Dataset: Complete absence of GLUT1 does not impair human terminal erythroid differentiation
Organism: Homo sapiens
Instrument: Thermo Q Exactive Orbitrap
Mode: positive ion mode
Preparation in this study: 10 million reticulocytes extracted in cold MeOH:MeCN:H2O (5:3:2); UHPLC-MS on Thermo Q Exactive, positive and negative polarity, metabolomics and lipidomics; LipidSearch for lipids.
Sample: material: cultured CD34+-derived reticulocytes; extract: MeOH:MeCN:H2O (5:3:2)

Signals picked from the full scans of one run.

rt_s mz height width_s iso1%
37 590.8334 3.6e5 2 -
37 379.0016 3.4e5 2 -
37 179.1283 3.3e5 2 -
37 240.1039 3.2e5 3 -
37 516.9007 3.0e5 2 -
37 172.8514 2.9e5 3 -
38 104.1073 2.8e7 2 6
38 74.0972 1.0e7 2 5
38 130.0499 6.0e6 2 5
38 147.0763 4.6e6 2 6
38 148.0603 1.8e6 2 6
38 185.0322 1.5e6 2 -
38 196.8650 1.3e6 2 -
38 272.7943 1.3e6 2 -
38 198.8620 1.2e6 2 -
38 138.9064 1.2e6 2 -
38 270.7973 9.5e5 2 -
38 120.0658 7.2e5 2 -
38 274.7914 7.0e5 2 -
38 288.7683 5.9e5 2 -
38 84.0451 5.8e5 2 -
38 134.0448 5.8e5 3 -
38 314.7789 4.5e5 2 -
38 286.7711 4.4e5 2 -
38 102.0554 4.3e5 2 -
38 154.8803 3.9e5 3 -
38 404.6854 3.8e5 2 -
38 170.8542 3.4e5 3 -
38 152.0318 3.0e5 2 -
38 184.0732 2.8e5 2 -
38 506.6253 2.7e5 2 -
38 312.7818 2.6e5 2 -
38 374.7348 2.6e5 2 -
38 156.8774 2.6e5 3 -
38 203.0523 2.2e7 3 7
38 219.0264 5.4e6 2 6
38 256.8204 1.5e6 2 -
38 254.8234 1.3e6 2 -
38 258.8175 7.4e5 2 -
38 214.8359 7.4e5 3 -
38 212.8389 7.3e5 3 -
38 205.0681 7.0e5 2 -
38 140.9034 6.7e5 3 -
38 192.0241 6.6e5 2 -
38 388.7114 5.6e5 2 -
38 383.1154 5.5e5 2 17
38 330.7529 4.9e5 2 -
38 390.7085 4.3e5 2 -
38 164.0293 4.1e5 2 -
38 448.6670 4.0e5 2 -
38 200.8590 3.9e5 2 -
38 446.6701 3.9e5 2 -
38 280.8469 3.8e5 3 -
38 170.0423 3.7e5 3 -
38 214.0060 3.5e5 2 -
38 258.1099 3.4e5 4 -
38 406.6825 3.3e5 2 -
38 462.6437 3.2e5 2 -
38 372.7375 3.1e5 2 -
38 290.7654 3.1e5 2 -
38 332.7499 3.1e5 2 -
38 216.8331 3.0e5 3 -
38 328.7559 2.9e5 2 -
38 386.7146 2.8e5 2 -
38 316.7762 2.7e5 2 -
38 129.0659 7.3e6 2 5
38 162.1124 5.1e6 2 7
38 118.0865 2.6e6 20 3
38 180.9038 2.2e6 8 -
38 196.8777 7.0e5 8 -
38 222.8884 6.2e5 7 -
38 238.8624 5.4e5 7 -
38 403.0283 4.0e5 3 -
38 296.8208 3.9e5 3 -
38 166.1073 3.1e5 2 -
38 298.8179 2.8e5 3 -
38 357.2492 2.7e5 2 -
39 132.0767 1.3e7 2 4
39 87.0811 8.1e5 5 -
39 370.1750 5.3e5 2 14
39 367.1642 3.3e5 3 -
39 116.0709 5.7e6 2 6
39 146.1175 4.6e6 2 7
39 206.1518 1.5e6 2 21
39 242.6417 6.2e5 2 25
39 70.0660 4.1e5 2 -
39 148.1331 3.5e5 1 -
39 244.0789 5.1e5 2 -
39 332.5614 4.1e5 2 24
39 484.2762 4.0e5 2 24
39 123.0555 3.7e5 13 -
39 260.0529 3.0e5 2 -
40 348.0699 1.7e6 2 10
40 370.0518 5.3e5 2 -
40 159.0627 3.0e5 1 -
40 205.1185 2.5e5 2 -
40 102.1282 2.2e6 1 -
40 179.0484 8.6e5 1 -
40 146.0923 8.2e5 1 -
40 160.1331 4.3e5 1 -
40 635.1405 4.1e5 1 -
40 213.1232 3.6e5 1 -
40 256.8501 3.1e5 1 48
40 338.1011 3.1e5 1 -
40 222.1123 3.0e5 2 -
40 224.1279 2.7e5 2 -
40 150.0550 2.7e5 1 -
40 192.1594 2.6e5 1 -
40 308.0906 2.1e7 1 10
40 204.1229 1.8e7 1 9
40 241.1544 1.2e7 1 14
40 229.1545 7.8e6 1 12
40 330.0726 7.8e6 1 11
40 307.0829 4.3e6 1 24
40 202.1800 3.4e6 1 12
40 352.0545 2.6e6 1 10
40 346.0465 2.4e6 1 10
40 112.1124 2.2e6 2 8
40 215.0160 1.7e6 2 -
40 374.0365 1.5e6 1 12
40 368.0285 1.2e6 2 12
40 390.0103 9.3e5 1 -
40 222.0847 8.9e5 1 -
40 243.1827 8.2e5 1 25
40 613.1586 7.5e5 1 27
40 236.9980 6.6e5 2 -
40 322.0765 6.6e5 2 14
40 79.0220 6.1e5 4 -
40 384.7715 6.1e5 1 42
40 344.0583 6.1e5 2 -
40 183.0763 4.7e5 1 -
40 238.0586 4.5e5 1 -
40 366.1325 4.3e5 1 -
40 158.1539 4.2e5 1 -
40 194.1175 4.1e5 1 -
40 485.3580 3.6e5 1 -
40 182.0811 3.5e5 1 -
40 252.9718 3.0e5 2 -
40 178.1225 2.6e5 1 -
40 314.0841 2.6e5 1 -
41 218.1385 4.3e5 2 11
41 98.9846 7.7e6 7 -
41 158.9220 4.5e5 8 -
42 142.9480 1.8e6 9 -
42 262.9066 2.7e5 6 -
43 113.0713 4.2e5 5 -
45 74.0609 4.2e5 8 4
48 308.0905 9.9e6 4 11
48 179.0484 3.4e5 4 6
48 183.0764 2.8e5 4 9
48 307.0829 2.7e6 3 24
48 613.1585 4.1e5 3 27
49 215.0160 1.5e6 7 6
52 344.0907 2.6e5 7 15
54 141.1133 2.1e6 30 -
54 182.0812 3.6e5 6 9
54 428.0363 3.3e5 54 -
55 344.0585 9.0e5 12 12
56 322.0765 2.4e6 10 12
56 304.0659 4.2e5 10 11
57 366.1326 3.4e5 9 17
61 132.1019 4.6e5 13 -
61 86.0971 2.6e5 13 6
63 140.0818 4.2e5 32 -
66 113.9640 6.5e5 23 -
74 87.0811 7.6e5 31 -
78 158.0029 2.7e5 54 -
79 141.9586 5.5e5 53 4
89 166.0863 2.8e5 14 11
91 118.0865 1.4e6 31 -
91 139.9821 2.8e5 42 -
92 141.1133 2.1e6 32 7
93 380.1482 4.6e5 12 -
98 158.9613 3.9e5 49 3
99 194.1175 3.3e5 3 -
100 243.1827 1.7e6 1 29
100 203.2230 3.9e5 3 12
100 485.3581 3.0e5 2 -
100 178.1225 2.6e5 2 -
100 220.1178 3.0e6 2 10
100 256.8501 1.2e6 2 42
100 242.0997 7.6e5 2 10
100 195.1226 6.6e5 2 8
100 217.1046 6.1e5 2 8
100 384.7716 5.2e5 1 45
101 293.1905 2.2e6 1 31
101 302.1959 1.7e6 2 16
101 585.3740 5.8e5 1 35
101 263.6840 4.4e5 1 -
101 828.0883 4.0e5 1 85
101 710.0772 3.1e5 1 -
101 709.9340 2.9e5 1 -
101 710.2203 2.8e5 1 -
101 263.9348 2.8e5 1 -
101 827.9213 2.7e5 1 149
101 290.1888 1.1e6 2 52
101 271.1776 5.2e5 1 30
101 318.1657 4.9e5 2 -
101 247.1287 4.3e5 1 -
101 434.7797 2.8e5 1 -
